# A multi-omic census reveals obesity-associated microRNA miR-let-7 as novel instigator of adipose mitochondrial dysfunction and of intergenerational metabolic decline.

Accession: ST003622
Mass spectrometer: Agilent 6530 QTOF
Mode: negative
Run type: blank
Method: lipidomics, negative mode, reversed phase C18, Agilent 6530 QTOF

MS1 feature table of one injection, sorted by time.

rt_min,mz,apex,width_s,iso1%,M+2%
11.74,1094.984,9.4e2,13,-,-
11.75,529.020,1.7e3,25,-,-
11.75,936.996,1.3e3,6,-,-
11.75,448.038,1.0e3,5,-,-
11.75,547.016,9.9e2,12,-,-
11.76,239.002,1.5e3,19,-,-
11.76,212.102,9.7e2,5,-,-
11.77,650.995,1.1e3,14,-,-
11.77,216.936,1.0e3,3,-,-
11.77,842.984,9.7e2,4,-,-
11.78,102.934,1.1e3,24,-,-
11.78,423.130,1.6e3,13,-,-
11.78,337.233,1.5e3,86,-,-
11.78,375.180,1.4e3,10,-,-
11.78,711.017,1.1e3,57,-,-
11.78,241.217,1.1e3,12,-,-
11.78,170.010,1.1e3,9,-,-
11.78,181.067,1.0e3,2,-,-
11.78,270.092,9.8e2,17,-,-
11.78,94.984,9.8e2,10,-,-
11.79,197.965,1.7e3,49,-,-
11.79,792.860,1.4e3,57,-,-
11.79,384.935,1.2e3,28,-,-
11.79,401.134,1.1e3,17,-,-
11.79,1648.981,1.1e3,18,-,-
11.80,299.148,1.4e3,7,-,-
11.80,990.996,1.1e3,33,-,-
11.80,997.006,1.1e3,43,-,-
11.80,385.001,1.1e3,22,-,-
11.80,1080.981,9.8e2,29,-,-
11.80,946.998,9.7e2,2,-,-
11.80,396.988,9.6e2,18,-,-
11.80,481.167,9.5e2,22,-,-
11.81,155.027,1.7e3,3,-,-
11.81,139.008,1.4e3,2,-,-
11.81,1018.994,1.1e3,41,-,-
11.81,622.006,1.0e3,23,-,-
11.82,353.209,1.4e3,9,-,-
11.82,415.307,1.3e3,20,-,-
11.82,381.234,1.1e3,6,-,-
11.82,880.043,1.1e3,35,-,-
11.82,568.994,1.0e3,13,-,-
11.82,531.009,1.7e3,31,-,-
11.82,663.028,1.5e3,22,-,-
11.82,202.035,1.3e3,8,-,-
11.82,1020.978,1.2e3,6,-,-
11.82,896.991,1.1e3,44,-,-
11.82,941.006,1.0e3,21,-,-
11.83,554.012,1.3e3,53,-,-
11.83,381.229,9.7e2,4,-,-
11.83,102.937,9.6e2,3,-,-
11.83,657.017,9.4e2,12,-,-
11.84,221.004,1.4e3,25,-,-
11.84,157.085,1.2e3,9,-,-
11.84,793.006,1.1e3,27,-,-
11.84,540.002,1.0e3,11,-,-
11.84,198.046,9.9e2,4,-,-
11.84,171.136,9.2e2,16,-,-
11.85,203.029,1.4e3,6,-,-
11.85,851.001,1.1e3,55,-,-
11.85,297.242,1.0e3,3,-,-
11.85,786.004,1.0e3,5,-,-
11.85,294.183,9.1e2,12,-,-
11.86,375.177,1.5e3,2,-,-
11.86,547.022,1.1e3,7,-,-
11.87,947.009,9.0e2,4,-,-
11.87,234.978,1.6e3,5,-,-
11.87,620.027,1.1e3,70,-,-
11.87,373.207,9.3e2,5,-,-
11.88,403.120,1.2e3,4,-,-
11.88,594.983,1.1e3,4,-,-
11.88,538.027,1.0e3,9,-,-
11.88,212.098,9.6e2,10,-,-
11.89,376.105,1.5e3,2,-,-
11.89,421.157,1.2e3,11,-,-
11.89,865.031,1.2e3,11,-,-
11.89,181.072,1.2e3,9,-,-
11.89,627.214,1.1e3,8,-,-
11.89,340.122,1.0e3,5,-,-
11.89,890.981,9.4e2,24,-,-
11.89,875.015,9.4e2,4,-,-
11.89,241.091,9.1e2,5,-,-
11.89,448.029,9.1e2,8,-,-
11.90,465.014,1.3e3,9,-,-
11.90,138.021,1.3e3,8,-,-
11.90,139.009,1.2e3,22,-,-
11.90,657.020,1.1e3,23,-,-
11.90,456.029,9.9e2,9,-,-
11.90,292.037,9.3e2,17,-,-
11.90,487.000,9.1e2,4,-,-
11.91,221.000,1.4e3,6,-,-
11.91,799.021,1.3e3,30,56,-
11.91,1031.004,1.1e3,13,-,-
11.91,195.994,1.1e3,19,-,-
11.91,294.180,1.0e3,9,-,-
11.91,965.996,1.0e3,61,-,-
11.91,385.003,9.6e2,5,-,-
11.91,505.125,9.1e2,8,-,-
11.91,1014.977,9.0e2,12,-,-
11.92,693.009,1.3e3,9,-,-
11.92,650.015,9.5e2,20,-,-
11.92,301.009,1.7e3,69,-,-
11.92,352.215,1.4e3,14,-,-
11.92,102.936,1.3e3,26,-,-
11.92,379.090,1.1e3,3,-,-
11.92,909.004,9.6e2,17,-,-
11.92,875.007,9.6e2,18,-,-
11.92,1032.983,9.4e2,4,-,-
11.93,792.870,1.2e3,6,-,-
11.93,489.287,1.0e3,6,-,-
11.93,808.978,9.6e2,59,-,-
11.94,401.131,1.0e3,3,-,-
11.94,624.973,1.0e3,16,-,-
11.95,219.007,1.7e3,17,-,-
11.95,238.999,1.5e3,6,-,-
11.95,353.205,1.1e3,13,-,-
11.95,775.006,1.0e3,17,-,-
11.95,161.046,9.7e2,9,-,-
11.95,430.969,9.1e2,4,-,-
11.96,469.277,1.2e3,4,-,-
11.96,581.389,1.1e3,3,-,-
11.96,381.228,9.4e2,6,-,-
11.97,547.015,1.2e3,10,-,-
11.97,303.005,1.1e3,10,-,-
11.97,483.141,1.1e3,17,-,-
11.97,359.187,9.5e2,8,-,-
11.97,635.031,1.6e3,30,-,-
11.97,454.120,1.4e3,14,-,-
11.97,650.990,1.2e3,6,-,-
11.98,340.125,1.1e3,13,-,-
11.99,375.181,1.4e3,23,-,-
11.99,274.965,1.3e3,7,-,-
11.99,239.004,1.3e3,3,-,-
11.99,807.002,1.2e3,4,-,-
11.99,289.032,1.0e3,5,-,-
11.99,347.150,9.7e2,6,-,-
11.99,1062.003,9.7e2,4,-,-
11.99,404.995,9.6e2,6,-,-
11.99,711.011,9.3e2,7,-,-
12.00,471.033,1.8e3,28,-,-
12.00,531.005,1.7e3,9,-,-
12.00,423.122,1.3e3,8,-,-
12.00,793.005,1.1e3,9,-,-
12.00,827.014,1.1e3,8,-,-
12.00,192.961,1.1e3,36,-,-
12.00,702.029,1.0e3,11,-,-
12.00,842.979,9.6e2,14,-,-
12.00,786.009,9.3e2,27,-,-
12.01,693.016,1.4e3,5,-,-
12.01,633.238,1.1e3,6,-,-
12.01,826.998,1.1e3,3,-,-
12.01,568.994,1.1e3,24,-,-
12.01,384.937,1.1e3,4,-,-
12.01,144.994,9.8e2,13,-,-
12.01,325.183,9.8e2,7,-,-
12.02,480.985,1.1e3,11,-,-
12.02,146.974,1.3e3,25,-,-
12.02,930.985,1.2e3,42,-,-
12.02,538.023,1.1e3,3,-,-
12.02,489.284,9.8e2,5,-,-
12.02,1058.994,9.1e2,15,-,-
12.03,454.119,1.2e3,20,-,-
12.03,1030.996,9.9e2,6,-,-
12.04,171.100,1.5e3,22,-,-
12.04,401.138,1.1e3,7,-,-
12.04,403.116,9.3e2,8,-,-
12.05,226.985,1.4e3,6,-,-
12.05,538.027,1.2e3,13,-,-
12.05,378.099,1.1e3,4,-,-
12.05,896.996,9.4e2,16,-,-
12.06,382.133,1.3e3,12,-,-
12.06,202.033,1.2e3,7,-,-
12.06,814.994,1.1e3,37,-,-
12.06,361.123,9.5e2,9,-,-
12.06,676.980,9.2e2,4,-,-
12.07,353.211,1.3e3,14,-,-
12.07,827.019,1.1e3,2,-,-
12.07,560.993,1.6e3,152,-,-
12.07,859.010,1.2e3,66,-,-
12.07,239.002,1.2e3,4,-,-
12.07,381.228,9.7e2,6,-,-
12.07,799.026,9.4e2,5,-,-
12.07,385.000,9.2e2,6,-,-
12.08,308.002,1.7e3,27,-,-
12.08,157.123,1.3e3,29,-,-
12.08,219.004,1.3e3,3,-,-
12.08,297.085,1.3e3,11,-,-
12.08,745.013,1.2e3,2,-,-
12.08,255.014,1.1e3,10,-,-
12.08,1040.017,1.0e3,5,-,-
12.09,422.996,1.4e3,51,-,-
12.09,656.886,1.1e3,95,-,-
12.09,499.167,9.9e2,4,-,-
12.09,718.020,9.7e2,41,-,-
12.09,527.992,9.6e2,13,-,-
12.09,410.314,9.2e2,9,-,-
12.10,384.935,1.0e3,5,-,-
12.10,680.984,9.4e2,5,-,-
12.11,401.134,1.3e3,12,-,-
12.11,711.016,1.2e3,23,-,-
12.11,489.295,1.0e3,9,-,-
12.11,157.084,1.1e3,15,-,-
12.12,745.029,1.3e3,2,-,-
12.12,200.972,1.1e3,4,-,-
12.12,481.166,9.4e2,13,-,-
12.12,381.220,9.2e2,3,-,-
12.13,225.998,1.7e3,40,-,-
12.13,423.129,1.5e3,9,-,-
12.13,171.137,1.2e3,12,-,-
12.13,383.014,1.2e3,60,-,-
12.13,489.286,9.9e2,8,-,-
12.13,551.286,9.7e2,4,-,-
12.13,448.038,9.2e2,6,-,-
12.14,271.087,1.3e3,21,-,-
12.14,947.027,9.7e2,3,-,-
12.14,195.993,9.4e2,9,-,-
12.15,732.995,1.3e3,62,-,-
12.15,367.014,1.1e3,4,-,-
12.16,1043.042,1.6e3,38,-,-
12.16,693.009,1.4e3,19,-,-
12.16,274.965,1.2e3,26,-,-
12.16,483.135,1.0e3,12,-,-
12.16,297.246,1.0e3,5,-,-
12.16,155.028,1.7e3,5,-,-
12.16,403.120,1.2e3,11,-,-
12.17,551.215,1.6e3,7,-,-
12.17,875.006,1.1e3,25,-,-
12.17,657.012,9.3e2,11,-,-
12.18,128.036,1.2e3,28,-,-
12.18,340.130,1.1e3,6,-,-
12.18,385.002,9.5e2,18,-,-
12.19,529.021,1.6e3,6,-,-
12.19,359.187,1.1e3,45,-,-
12.19,793.015,1.1e3,9,-,-
12.19,963.018,9.1e2,9,-,-
12.20,743.009,1.3e3,3,-,-
12.20,353.207,1.2e3,3,-,-
12.20,297.085,1.2e3,26,-,-
12.20,799.030,1.1e3,18,-,-
12.20,499.170,1.1e3,8,-,-
12.20,421.160,1.0e3,6,-,-
12.20,270.090,1.0e3,6,-,-
12.20,702.030,9.4e2,9,-,-
12.21,396.990,1.1e3,23,-,-
12.21,456.028,1.1e3,20,-,-
12.21,374.027,1.0e3,27,-,-
12.21,676.981,9.4e2,8,-,-
12.21,449.014,1.5e3,6,-,-
12.21,309.183,1.4e3,5,-,-
12.21,195.090,1.3e3,9,-,-
12.21,620.028,1.3e3,28,-,-
12.21,181.073,1.2e3,3,-,-
12.21,547.017,1.1e3,6,-,-
12.21,169.061,1.1e3,9,-,-
12.21,367.358,9.8e2,12,-,-
12.21,856.997,9.7e2,4,-,-
12.22,239.002,1.3e3,12,-,-
12.22,560.997,1.3e3,8,-,-
12.22,827.008,1.1e3,38,-,-
12.22,435.173,9.3e2,5,-,-
12.22,896.988,9.3e2,13,-,-
12.22,941.010,9.3e2,13,-,-
12.22,261.133,9.1e2,4,-,-
12.22,61.020,9.1e2,18,-,-
12.23,195.994,1.1e3,9,-,-
12.23,367.014,1.1e3,3,-,-
12.23,160.059,1.0e3,14,-,-
12.23,970.997,9.0e2,9,-,-
12.24,745.018,1.4e3,12,-,-
12.24,308.005,1.3e3,6,-,-
12.24,423.132,1.3e3,3,-,-
12.24,373.202,1.2e3,34,-,-
12.24,157.087,9.6e2,9,-,-
12.25,650.994,1.3e3,19,-,-
12.25,221.006,1.2e3,6,-,-
12.25,777.020,1.1e3,4,-,-
12.26,531.006,1.7e3,10,-,-
12.26,947.017,1.1e3,32,-,-
12.26,285.030,1.0e3,9,-,-
12.26,174.004,1.6e3,126,-,-
12.26,340.124,1.0e3,4,-,-
12.26,155.083,9.3e2,6,-,-
12.26,978.984,9.1e2,4,-,-
12.27,724.998,1.6e3,125,-,-
12.27,202.035,1.2e3,10,-,-
12.27,909.010,9.9e2,6,-,-
12.27,361.126,9.6e2,9,-,-
12.28,487.305,1.5e3,56,-,-
12.29,611.010,1.6e3,8,-,-
12.29,939.001,1.1e3,8,-,-
12.29,156.028,1.0e3,18,-,-
12.29,116.930,9.5e2,15,-,-
12.30,292.031,1.2e3,6,-,-
12.30,656.894,1.1e3,4,-,-
12.30,1062.014,1.1e3,33,-,-
12.30,1094.981,1.0e3,34,-,-
12.31,792.861,1.3e3,30,-,-
12.31,793.004,9.5e2,5,-,-
12.31,687.007,1.7e3,12,-,-
12.31,309.178,1.5e3,6,-,-
12.31,663.039,1.4e3,3,-,-
12.31,560.993,1.4e3,39,-,-
12.31,363.251,1.1e3,21,-,-
12.31,941.008,9.6e2,8,-,-
12.31,990.986,9.1e2,3,-,-
12.32,726.976,1.2e3,5,-,-
12.32,146.978,1.0e3,5,-,-
12.32,650.988,9.9e2,4,-,-
12.33,226.984,1.3e3,16,-,-
12.33,203.104,1.1e3,42,-,-
12.33,493.022,9.5e2,24,-,-
12.33,169.060,9.2e2,4,-,-
12.34,629.019,1.4e3,45,-,-
12.34,859.018,1.3e3,5,-,-
12.34,382.134,1.2e3,18,-,-
12.34,255.014,1.2e3,6,-,-
12.34,181.058,1.0e3,5,-,-
12.34,170.010,1.0e3,24,-,-
12.34,1119.028,1.0e3,11,-,-
12.34,657.020,9.9e2,5,-,-
12.34,430.976,9.7e2,18,-,-
12.34,130.946,9.0e2,12,-,-
12.35,375.181,1.7e3,38,-,-
12.35,529.015,1.6e3,4,-,-
12.35,456.020,1.0e3,7,-,-
12.35,241.219,9.0e2,6,-,-
12.35,353.212,1.1e3,9,-,-
12.35,547.019,1.1e3,7,-,-
12.35,261.136,1.0e3,12,-,-
12.35,483.137,1.0e3,4,-,-
12.35,322.991,9.8e2,3,-,-
12.35,138.022,9.5e2,6,-,-
12.36,171.100,1.3e3,14,-,-
12.36,195.085,1.3e3,4,-,-
12.36,303.002,1.2e3,23,-,-
12.36,270.091,1.2e3,6,-,-
12.36,454.124,1.1e3,14,-,-
12.36,401.134,1.1e3,24,-,-
12.36,234.977,1.1e3,27,-,-
12.37,644.978,1.2e3,45,-,-
12.37,480.980,1.1e3,17,-,-
12.37,234.981,1.0e3,9,-,-
12.38,551.219,1.7e3,9,-,-
12.38,233.032,1.6e3,13,-,-
12.38,297.245,1.2e3,11,-,-
12.38,299.150,1.2e3,4,-,-
12.38,212.103,1.1e3,9,-,-
12.39,415.308,1.3e3,48,-,-
12.39,219.010,1.2e3,13,-,-
12.39,96.971,1.1e3,23,-,-
12.39,182.989,9.9e2,2,-,-
12.39,417.319,9.8e2,10,-,-
12.39,1003.027,9.3e2,7,-,-
12.40,212.099,1.4e3,6,-,-
12.40,384.174,1.1e3,7,-,-
12.40,270.096,9.4e2,5,-,-
12.40,311.169,1.5e3,23,-,-
12.41,663.037,1.6e3,4,-,-
12.41,745.029,1.4e3,3,-,-
12.41,1031.003,1.1e3,39,-,-
12.41,155.081,9.4e2,4,-,-
12.41,702.034,9.1e2,5,-,-
12.42,303.005,1.3e3,24,-,-
12.42,895.013,1.2e3,28,-,-
12.42,814.999,1.0e3,6,-,-
12.42,379.089,1.0e3,5,-,-
12.42,216.936,9.2e2,17,-,-
12.43,611.006,1.7e3,3,-,-
12.43,636.016,1.4e3,58,-,-
12.43,221.003,1.3e3,12,-,-
12.43,489.294,1.2e3,5,-,-
12.43,269.240,1.2e3,4,-,-
12.43,1119.016,1.1e3,7,-,-
12.43,198.043,1.1e3,13,-,-
12.43,327.111,9.2e2,9,-,-
12.44,170.013,1.2e3,11,-,-
12.44,198.047,1.1e3,4,-,-
12.44,581.388,9.5e2,4,-,-
12.45,1060.995,1.1e3,59,-,-
12.45,888.999,1.1e3,47,-,-
12.45,799.019,9.5e2,2,-,-
12.45,182.994,9.4e2,4,-,-
12.46,449.016,1.7e3,4,-,-
12.46,994.969,9.4e2,19,-,-
12.46,498.022,9.4e2,4,-,-
12.47,527.444,1.5e3,5,-,-
12.47,179.061,1.4e3,11,-,-
12.48,663.031,1.5e3,14,-,-
12.48,157.123,1.3e3,33,-,-
12.48,465.018,1.3e3,34,-,-
12.48,270.091,1.2e3,8,-,-
12.48,827.020,1.2e3,5,-,-
12.48,706.975,9.7e2,4,-,-
12.49,445.990,1.1e3,21,-,-
12.49,656.886,1.0e3,9,-,-
12.49,465.012,9.7e2,5,-,-
12.50,538.026,1.3e3,22,-,-
12.50,171.136,1.1e3,12,-,-
12.50,446.205,1.6e3,36,-,-
12.50,301.011,1.5e3,8,-,-
